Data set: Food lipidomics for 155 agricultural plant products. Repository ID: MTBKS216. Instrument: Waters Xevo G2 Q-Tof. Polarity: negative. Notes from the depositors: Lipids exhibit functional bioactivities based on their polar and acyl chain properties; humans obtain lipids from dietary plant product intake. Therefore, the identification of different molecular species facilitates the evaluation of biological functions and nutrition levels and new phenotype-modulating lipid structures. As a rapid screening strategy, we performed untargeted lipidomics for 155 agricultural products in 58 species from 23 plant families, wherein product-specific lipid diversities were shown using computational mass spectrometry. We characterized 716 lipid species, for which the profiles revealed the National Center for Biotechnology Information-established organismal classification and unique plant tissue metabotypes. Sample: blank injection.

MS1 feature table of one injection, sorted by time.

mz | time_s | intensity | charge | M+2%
237.878 | 557 | 2.4e2 | - | -
224.902 | 557 | 2.4e2 | - | -
695.464 | 557 | 3.7e2 | - | -
142.881 | 558 | 4.0e2 | - | -
181.934 | 558 | 2.9e2 | - | -
174.960 | 558 | 1.3e2 | - | -
261.888 | 559 | 1.7e2 | - | -
136.051 | 559 | 1.7e2 | - | -
107.024 | 559 | 1.6e2 | - | -
320.717 | 560 | 4.8e2 | - | -
318.719 | 560 | 2.0e2 | - | -
693.447 | 560 | 1.6e2 | - | -
162.841 | 560 | 1.7e2 | - | -
216.906 | 560 | 4.3e2 | - | -
146.963 | 561 | 3.8e2 | - | -
133.043 | 561 | 2.1e2 | - | -
119.948 | 561 | 1.8e2 | - | -
199.804 | 561 | 2.6e2 | - | -
695.464 | 561 | 4.0e2 | - | -
127.049 | 561 | 2.2e2 | - | -
485.283 | 561 | 1.8e2 | - | -
169.872 | 561 | 1.6e2 | - | -
670.453 | 562 | 1.4e2 | - | -
110.037 | 562 | 1.4e2 | - | -
187.941 | 562 | 2.8e2 | - | -
134.034 | 562 | 1.6e2 | - | -
130.039 | 563 | 3.5e2 | - | -
219.847 | 563 | 3.9e2 | - | -
221.841 | 563 | 3.1e2 | - | -
182.835 | 563 | 3.2e2 | - | -
324.711 | 563 | 2.0e2 | - | -
672.456 | 564 | 3.2e2 | - | -
174.952 | 564 | 1.9e2 | - | -
146.968 | 564 | 1.6e2 | - | -
671.468 | 564 | 3.6e2 | - | -
318.960 | 564 | 2.6e2 | - | -
669.449 | 564 | 2.2e2 | - | -
322.716 | 564 | 4.8e2 | - | -
261.890 | 564 | 1.9e2 | - | -
127.049 | 564 | 1.7e2 | - | -
123.058 | 565 | 1.9e2 | - | -
167.881 | 565 | 1.5e2 | - | -
696.469 | 565 | 1.3e2 | - | -
286.752 | 565 | 1.1e2 | - | -
693.461 | 565 | 1.9e2 | - | -
494.098 | 565 | 1.4e2 | - | -
125.036 | 565 | 1.2e2 | - | -
139.006 | 565 | 2.6e2 | - | -
106.041 | 565 | 4.9e2 | - | -
428.626 | 566 | 2.2e2 | - | -
282.918 | 566 | 1.3e2 | - | -
107.021 | 566 | 1.6e2 | - | -
195.806 | 566 | 2.4e2 | - | -
189.856 | 567 | 1.6e2 | - | -
119.947 | 567 | 1.3e2 | - | -
167.873 | 567 | 1.1e2 | - | -
695.460 | 567 | 3.9e2 | - | -
106.044 | 567 | 2.1e2 | - | -
123.054 | 567 | 2.0e2 | - | -
187.943 | 567 | 1.4e2 | - | -
219.842 | 567 | 4.4e2 | - | -
162.838 | 568 | 2.2e2 | - | -
324.719 | 568 | 4.1e2 | - | -
121.037 | 568 | 1.6e2 | - | -
485.287 | 568 | 1.4e2 | - | -
669.455 | 568 | 4.2e2 | - | -
136.052 | 568 | 2.8e2 | - | -
187.861 | 568 | 1.7e2 | - | -
255.824 | 568 | 1.4e2 | - | -
221.841 | 569 | 3.3e2 | - | -
164.836 | 569 | 2.4e2 | - | -
216.910 | 569 | 2.5e2 | - | -
107.024 | 569 | 1.8e2 | - | -
261.891 | 569 | 1.4e2 | - | -
112.998 | 569 | 1.3e2 | - | -
288.759 | 569 | 1.2e2 | - | -
142.882 | 570 | 4.5e2 | - | -
174.955 | 570 | 2.3e2 | - | -
125.034 | 570 | 1.3e2 | - | -
671.481 | 570 | 4.3e2 | - | -
144.879 | 570 | 5.0e2 | - | -
322.720 | 570 | 3.6e2 | - | -
672.452 | 570 | 2.1e2 | - | -
212.874 | 571 | 1.2e2 | - | -
324.707 | 571 | 4.2e2 | - | -
137.032 | 571 | 1.9e2 | - | -
106.041 | 571 | 2.4e2 | - | -
485.292 | 571 | 1.7e2 | - | -
132.055 | 571 | 1.3e2 | - | -
257.818 | 571 | 2.7e2 | - | -
162.841 | 571 | 2.1e2 | - | -
199.806 | 572 | 4.2e2 | - | -
146.966 | 572 | 3.3e2 | - | -
670.444 | 572 | 2.3e2 | - | -
195.811 | 572 | 4.4e2 | - | -
673.477 | 572 | 2.4e2 | - | -
146.879 | 573 | 1.8e2 | - | -
107.021 | 573 | 1.4e2 | - | -
695.469 | 573 | 3.9e2 | - | -
137.006 | 573 | 2.9e2 | - | -
